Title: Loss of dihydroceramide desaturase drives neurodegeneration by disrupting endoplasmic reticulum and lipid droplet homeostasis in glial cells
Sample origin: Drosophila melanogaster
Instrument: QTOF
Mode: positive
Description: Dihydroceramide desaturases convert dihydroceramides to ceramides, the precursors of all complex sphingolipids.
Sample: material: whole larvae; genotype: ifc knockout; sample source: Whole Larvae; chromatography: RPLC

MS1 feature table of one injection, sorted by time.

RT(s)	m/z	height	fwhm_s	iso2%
70	1219.370	8.2e3	6	-
70	1268.763	7.5e3	6	58
70	1261.756	7.2e3	6	-
70	1584.455	7.1e3	5	-
70	1580.197	7.0e3	6	-
70	1512.967	6.8e3	7	-
70	1219.169	6.2e3	5	-
70	1512.717	6.1e3	8	-
70	1274.148	6.0e3	5	-
70	1273.352	5.0e3	6	-
70	1273.552	4.9e3	6	-
70	1273.153	4.5e3	4	-
70	1209.975	4.4e3	6	-
70	1588.961	4.3e3	5	-
70	1576.191	4.3e3	6	-
70	1223.767	4.0e3	5	-
70	1272.362	3.4e3	5	-
70	1277.948	3.3e3	5	-
70	1278.843	3.0e3	6	-
70	1272.559	2.9e3	8	-
70	1282.660	2.8e3	5	-
70	1214.378	2.7e3	6	-
70	1285.652	2.6e3	7	-
70	1065.547	2.4e3	5	-
70	1065.950	2.4e3	5	-
70	1012.648	2.3e3	2	-
70	1223.364	2.3e3	4	-
71	1274.745	7.9e3	5	-
71	1261.160	7.8e3	7	-
71	1016.508	7.3e3	14	-
71	1214.576	6.9e3	6	-
71	1278.941	6.2e3	6	-
71	1267.764	5.5e3	6	-
71	1008.982	5.1e3	6	-
71	1260.945	5.0e3	6	-
71	1218.968	4.5e3	5	-
71	1516.722	4.4e3	7	-
71	1278.530	4.3e3	6	-
71	1592.929	3.9e3	5	-
71	1008.816	3.9e3	6	-
71	1529.208	3.4e3	6	-
71	1261.024	3.3e3	10	-
71	1100.413	3.2e3	11	-
71	1241.805	3.0e3	7	-
71	1277.545	3.0e3	5	-
71	1262.026	2.6e3	4	-
71	1054.139	2.5e3	3	-
71	1264.356	8.6e3	6	39
71	1516.974	7.7e3	8	57
71	1274.344	6.9e3	6	-
71	1274.945	6.7e3	6	-
71	1257.611	4.7e3	12	-
71	1522.722	4.4e3	6	66
71	1258.037	3.7e3	12	-
71	1062.875	3.4e3	5	-
71	1223.568	3.4e3	6	-
71	1271.573	3.3e3	4	-
71	1277.743	3.1e3	6	-
71	1272.760	3.1e3	4	-
71	1575.941	2.7e3	4	-
71	1584.202	2.3e3	3	-
71	1258.445	2.3e3	5	-
71	1063.210	2.2e3	4	-
71	1029.940	2.0e3	6	-
72	1513.218	6.4e3	9	-
72	1273.952	4.4e3	6	-
72	1258.636	3.6e3	6	-
72	1259.239	3.5e3	6	-
72	1272.960	3.1e3	5	-
72	1275.448	3.0e3	4	-
72	1271.367	3.0e3	6	-
72	1331.669	2.9e3	2	-
72	1264.452	2.9e3	5	-
72	1049.035	2.7e3	5	-
72	1257.037	2.5e3	5	-
72	1047.204	2.1e3	4	-
72	1252.836	7.0e3	5	-
72	1044.032	5.2e3	5	-
72	1253.238	5.1e3	5	-
72	1512.465	4.3e3	8	-
72	1258.838	4.2e3	6	-
72	1257.459	3.8e3	12	-
72	1062.711	3.5e3	5	-
72	1275.046	3.3e3	5	-
72	1043.865	3.0e3	5	-
72	1257.225	2.6e3	4	-
72	1049.703	2.5e3	3	-
72	1512.210	1.9e3	2	-
73	1253.038	5.8e3	6	-
73	1252.635	5.5e3	6	-
73	1259.038	3.8e3	6	-
73	1252.436	3.5e3	4	-
73	979.736	3.2e3	6	-
73	1062.542	3.0e3	5	-
73	1567.185	2.5e3	2	-
73	84.960	2.4e3	4	-
73	1516.468	2.1e3	3	-
73	1262.833	2.0e3	3	-
73	980.236	6.9e3	7	-
73	1049.202	4.6e3	5	-
73	1275.248	3.5e3	5	-
73	1259.440	3.0e3	5	-
73	980.988	2.8e3	5	-
73	97.075	2.0e3	4	-
74	979.984	6.8e3	7	-
74	980.738	3.8e3	6	-
74	1274.643	2.0e3	3	-
74	1017.051	1.9e3	2	-
74	1492.184	1.8e3	3	-
74	1074.824	3.3e3	7	-
74	1262.449	2.1e3	4	-
74	1439.444	1.6e3	2	-
75	724.373	3.4e3	5	72
75	878.453	2.0e3	2	-
75	1038.369	1.6e3	4	-
75	1071.519	1.4e3	3	-
75	806.034	3.5e3	2	-
75	789.938	3.1e3	5	-
75	725.042	2.8e3	4	-
75	841.120	2.7e3	4	-
75	870.790	2.1e3	3	-
75	982.005	2.0e3	2	-
75	1037.966	1.9e3	4	-
75	857.433	1.8e3	4	-
75	567.806	1.7e3	3	-
75	1035.833	1.4e3	2	-
76	630.066	6.8e3	3	-
76	608.615	6.3e3	6	-
76	784.053	5.4e3	3	-
76	884.430	3.6e3	5	-
76	849.941	2.6e3	3	-
76	798.368	2.6e3	5	-
76	871.455	2.4e3	5	-
76	869.428	2.4e3	3	-
76	1164.808	2.3e3	4	-
76	819.416	2.3e3	5	-
76	866.440	2.2e3	4	-
76	864.444	2.1e3	3	-
76	527.295	1.8e3	4	-
76	858.438	1.8e3	2	-
76	701.862	1.7e3	3	-
76	1305.678	1.6e3	2	-
76	186.076	7.0e3	3	-
76	144.066	5.1e3	2	-
76	138.055	5.0e3	2	-
76	861.457	4.0e3	2	-
76	1272.033	3.9e3	4	-
76	630.365	3.6e3	5	-
76	1100.656	3.6e3	13	-
76	746.098	3.5e3	5	-
76	1271.030	3.3e3	4	-
76	744.083	2.9e3	3	-
76	1467.041	2.8e3	12	-
76	767.436	2.7e3	3	-
76	1257.321	2.7e3	10	-
76	548.858	2.3e3	3	-
76	1033.609	2.2e3	7	-
76	1467.374	2.2e3	5	-
76	126.055	2.2e3	4	-
76	1262.516	2.2e3	3	-
76	931.969	2.0e3	5	-
76	695.392	2.0e3	3	-
76	1467.545	1.9e3	2	-
76	1297.456	1.9e3	3	-
76	631.083	1.8e3	5	-
76	669.349	1.8e3	4	-
76	755.863	1.6e3	2	-
77	741.422	5.2e3	4	-
77	405.010	5.1e3	3	-
77	1257.751	4.8e3	13	-
77	1257.893	4.3e3	13	-
77	630.829	3.4e3	4	-
77	847.460	3.3e3	3	-
77	790.433	2.9e3	5	-
77	840.082	2.7e3	2	-
77	786.397	2.7e3	4	-
77	1467.206	2.6e3	6	-
77	1158.933	2.6e3	4	-
77	1290.665	2.5e3	4	-
77	832.951	2.3e3	2	-
77	1549.577	2.1e3	4	-
77	613.320	2.1e3	4	-
77	1549.244	2.1e3	4	-
77	664.856	2.0e3	3	-
77	1271.192	1.9e3	2	-
77	978.484	1.8e3	4	-
77	1297.708	1.7e3	2	-
77	243.183	7.8e3	4	-
77	613.159	7.8e3	4	-
77	786.164	7.2e3	4	-
77	827.470	4.9e3	4	-
77	622.347	4.6e3	3	-
77	768.536	3.9e3	4	-
77	889.902	3.9e3	3	-
77	235.653	3.3e3	2	-
77	713.366	3.0e3	4	-
77	810.127	2.9e3	3	-
77	599.856	2.8e3	3	-
77	764.410	2.5e3	4	-
77	1008.499	2.4e3	4	-
